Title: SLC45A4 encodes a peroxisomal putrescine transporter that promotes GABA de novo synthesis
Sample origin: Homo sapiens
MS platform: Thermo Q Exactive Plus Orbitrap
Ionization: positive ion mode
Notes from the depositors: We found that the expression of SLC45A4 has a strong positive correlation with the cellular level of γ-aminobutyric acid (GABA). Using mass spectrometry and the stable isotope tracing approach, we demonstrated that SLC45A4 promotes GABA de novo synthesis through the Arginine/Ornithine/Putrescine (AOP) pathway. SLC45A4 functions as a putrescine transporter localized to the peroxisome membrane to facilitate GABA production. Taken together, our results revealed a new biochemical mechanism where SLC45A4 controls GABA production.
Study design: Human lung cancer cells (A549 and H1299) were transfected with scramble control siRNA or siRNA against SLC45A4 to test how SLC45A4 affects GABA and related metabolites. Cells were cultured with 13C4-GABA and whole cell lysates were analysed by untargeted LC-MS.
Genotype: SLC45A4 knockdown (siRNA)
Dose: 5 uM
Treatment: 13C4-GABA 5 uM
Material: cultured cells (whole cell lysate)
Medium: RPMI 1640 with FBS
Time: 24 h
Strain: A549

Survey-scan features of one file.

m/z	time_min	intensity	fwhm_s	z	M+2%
259.951	13.27	4.1e4	32	-	-
112.051	13.31	6.8e4	86	-	-
262.897	13.31	1.3e5	36	-	-
322.909	13.31	3.3e4	36	-	-
382.855	13.33	3.9e4	60	-	-
262.888	13.35	4.0e4	19	-	-
284.879	13.37	5.9e4	29	-	-
242.641	13.37	4.6e4	12	-	-
144.102	13.38	3.9e4	45	-	-
142.939	13.39	2.4e5	37	-	-
161.128	13.39	1.5e5	13	-	-
85.042	13.47	3.1e4	3	-	-
300.891	13.54	6.9e4	58	-	-
278.880	13.55	3.3e4	65	-	-
340.883	13.61	5.1e4	80	-	-
284.888	13.63	1.1e5	103	-	-
382.866	13.63	5.3e4	49	-	-
227.925	13.65	3.2e4	128	-	-
436.341	13.71	6.3e4	120	-	-
180.904	13.72	7.2e4	311	-	-
389.215	13.73	3.4e4	124	-	-
306.870	13.75	4.5e4	88	-	-
179.128	13.77	3.8e4	64	-	-
130.159	14.09	1.6e5	138	-	-
384.207	14.10	3.3e4	392	-	-
369.249	14.13	3.2e4	22	-	-
185.128	14.14	3.1e4	37	-	-
85.042	14.25	3.3e4	7	-	-
85.042	14.59	3.1e4	10	-	-
265.955	14.89	3.6e4	113	-	-
365.135	15.04	3.2e4	260	-	-
73.077	15.05	3.4e4	113	-	-
233.078	15.05	3.5e4	346	-	-
180.109	15.11	3.5e4	72	-	-
261.109	15.17	1.0e5	347	-	-
107.967	15.17	6.6e4	126	-	-
294.938	15.27	3.0e4	63	-	-
157.083	15.27	3.4e4	137	-	-
384.976	15.31	3.8e4	93	-	-
274.936	15.33	3.5e4	79	-	-
189.970	15.33	3.2e4	104	-	-
368.945	15.35	5.1e4	90	-	-
263.984	15.35	5.5e4	123	-	-
380.900	15.35	3.3e4	41	-	-
302.973	15.37	2.0e5	120	-	-
392.906	15.37	3.1e4	72	-	-
344.900	15.40	4.4e4	233	-	-
450.948	15.40	3.2e4	100	-	-
173.078	15.49	3.1e4	69	-	-
286.942	15.53	8.5e4	109	-	-
117.114	15.55	3.9e4	71	-	-
618.073	15.58	4.4e4	10	-	-
344.984	15.59	2.6e5	105	1	-
617.947	15.59	4.7e4	5	-	-
618.198	15.59	4.1e4	7	-	-
426.987	15.60	1.6e5	72	-	-
706.225	15.60	3.0e4	6	-	-
617.822	15.61	4.1e4	7	-	-
710.076	15.61	4.0e4	4	-	-
709.790	15.61	3.1e4	6	-	-
709.933	15.62	5.5e4	8	-	-
502.973	15.63	4.3e4	26	-	-
247.004	15.63	1.1e5	125	-	-
242.052	15.63	3.5e4	27	-	-
218.033	15.64	1.2e5	26	-	-
420.970	15.66	8.3e4	71	-	-
158.996	15.66	6.2e4	25	-	-
201.026	15.66	5.8e4	29	-	-
114.128	15.66	5.5e4	23	-	-
184.045	15.69	8.0e4	24	-	-
260.044	15.69	4.5e4	21	-	-
203.223	15.70	1.2e5	26	-	-
322.909	15.70	5.7e4	37	-	-
129.139	15.73	7.1e4	28	-	-
177.007	15.73	4.5e4	24	-	-
142.035	15.73	3.9e4	25	-	-
281.933	15.73	3.6e4	13	-	-
91.441	15.73	3.1e4	12	-	-
195.624	15.73	3.1e4	16	-	-
90.092	15.76	1.1e5	623	-	-
259.951	15.76	4.1e4	29	-	-
168.154	15.77	5.1e4	20	-	-
196.619	15.77	4.1e4	15	-	-
841.949	15.77	4.0e4	12	-	-
841.698	15.78	3.2e4	9	-	-
841.782	15.80	3.9e4	11	-	-
77.071	15.80	3.1e4	216	-	-
139.050	15.81	9.0e4	161	-	-
841.865	15.81	4.4e4	7	-	-
206.138	15.81	8.4e4	154	-	-
234.170	15.81	6.4e4	158	-	-
478.323	15.81	4.6e4	35	-	-
193.130	15.82	1.1e5	14	-	-
85.042	15.82	3.5e4	5	-	-
184.073	15.83	1.0e5	12	-	-
166.107	15.85	4.2e4	356	-	-
85.042	15.87	3.6e4	3	-	-
252.144	15.88	6.2e4	151	-	-
148.097	15.88	3.0e4	371	-	-
186.912	15.89	1.7e5	323	-	-
